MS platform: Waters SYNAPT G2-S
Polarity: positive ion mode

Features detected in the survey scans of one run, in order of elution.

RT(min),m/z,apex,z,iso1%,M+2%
9.63,771.5712,5.0e3,1,59,-
9.63,337.2726,4.2e3,-,-,-
9.63,689.4997,4.1e3,-,-,-
9.63,710.5687,4.1e3,-,-,-
9.63,784.4734,3.9e3,-,-,-
9.63,660.4201,3.3e3,1,57,-
9.63,814.6268,3.2e3,-,-,-
9.63,813.6143,3.1e3,-,-,-
9.63,782.6147,2.6e3,-,-,-
9.63,844.4955,2.3e3,-,-,-
9.63,616.5993,1.9e3,-,-,-
9.63,830.5025,1.7e3,-,-,-
9.63,774.6503,1.7e3,-,-,-
9.63,818.5682,1.4e3,-,-,-
9.63,199.1803,1.3e3,-,-,-
9.63,577.5149,1.2e3,-,-,-
9.69,804.5484,8.5e5,1,45,-
9.69,820.5219,1.3e5,1,47,-
9.69,672.4183,1.1e5,-,-,-
9.69,830.5635,1.1e5,1,46,16
9.69,630.3716,5.7e4,1,34,-
9.69,650.4358,4.6e4,-,-,-
9.69,687.4927,3.1e4,-,-,-
9.69,810.5898,3.0e4,1,31,-
9.69,608.3889,2.9e4,1,34,-
9.69,828.5471,2.6e4,1,50,-
9.69,745.4741,2.2e4,1,43,-
9.69,820.5816,1.7e4,1,49,15
9.69,842.5637,1.6e4,1,45,-
9.69,648.3816,1.4e4,-,-,-
9.69,834.5955,1.1e4,1,47,-
9.69,686.3965,1.1e4,1,42,-
9.69,698.4330,9.8e3,-,-,-
9.69,778.5327,9.4e3,1,28,-
9.69,844.5251,8.9e3,1,51,-
9.69,812.6096,6.7e3,1,30,-
9.69,170.0965,6.4e3,1,19,-
9.69,789.6145,5.8e3,1,18,-
9.69,710.4308,5.2e3,-,-,-
9.69,812.5149,5.0e3,-,-,-
9.69,782.5160,5.0e3,-,-,-
9.69,835.6616,4.8e3,1,52,-
9.69,761.4469,4.6e3,-,-,-
9.69,807.6302,4.1e3,1,49,-
9.69,837.6771,4.0e3,1,52,-
9.69,684.4189,3.6e3,-,-,-
9.69,771.4886,3.6e3,-,-,-
9.69,802.5344,3.5e3,1,59,-
9.69,809.6432,3.1e3,-,-,-
9.69,806.4554,3.1e3,-,-,-
9.69,621.4822,2.9e3,-,-,-
9.69,781.6139,2.5e3,-,-,-
9.69,656.5903,2.5e3,-,-,-
9.69,754.4234,2.2e3,-,-,-
9.69,808.4748,2.2e3,-,-,-
9.69,806.5019,2.2e3,-,-,-
9.69,833.6453,2.1e3,-,-,-
9.69,821.6518,2.1e3,-,-,-
9.69,834.4843,2.1e3,-,-,-
9.69,826.4850,1.9e3,-,-,-
9.69,749.5056,1.9e3,-,-,-
9.69,816.6432,1.8e3,-,-,-
9.69,838.6251,1.6e3,-,-,-
9.69,763.5927,1.6e3,-,-,-
9.69,824.6072,1.4e3,-,-,-
9.69,769.4790,1.4e3,-,-,-
9.69,806.0472,1.2e3,-,-,-
9.77,644.3871,2.4e4,1,32,-
9.77,311.2548,2.1e4,1,19,-
9.77,824.5563,1.1e4,1,47,40
9.77,686.4348,8.4e3,-,-,-
9.77,566.3422,7.2e3,-,-,-
9.77,413.3223,4.3e3,-,-,-
9.77,818.6024,3.8e3,1,57,-
9.77,704.4462,2.4e3,-,-,-
9.77,171.1488,2.1e3,-,-,-
9.77,828.4916,2.1e3,-,-,-
9.77,808.5161,1.3e3,-,-,-
9.77,382.3146,1.2e3,-,-,-
9.83,846.5377,2.7e4,1,47,-
9.83,670.4004,1.1e4,-,-,-
9.83,580.3582,8.8e3,1,31,-
9.83,532.3726,5.3e3,-,-,-
9.83,658.4012,4.0e3,-,-,-
9.83,682.4016,3.7e3,-,-,-
9.83,173.1321,2.6e3,-,-,-
9.83,439.3401,2.4e3,-,-,-
9.83,279.0926,2.1e3,-,-,-
9.83,794.5051,1.8e3,-,-,-
9.83,800.5419,1.7e3,-,-,-
9.83,778.5207,1.2e3,-,-,-
9.92,806.5626,3.3e5,1,43,-
9.92,754.5326,1.2e5,1,42,12
9.92,369.3505,7.8e4,1,28,-
9.92,732.5504,7.1e4,1,42,11
9.92,770.5063,2.0e4,1,47,-
9.92,824.5444,1.5e4,-,-,-
9.92,560.3658,1.5e4,-,-,-
9.92,814.5685,8.4e3,-,-,-
9.92,747.4867,7.3e3,-,-,-
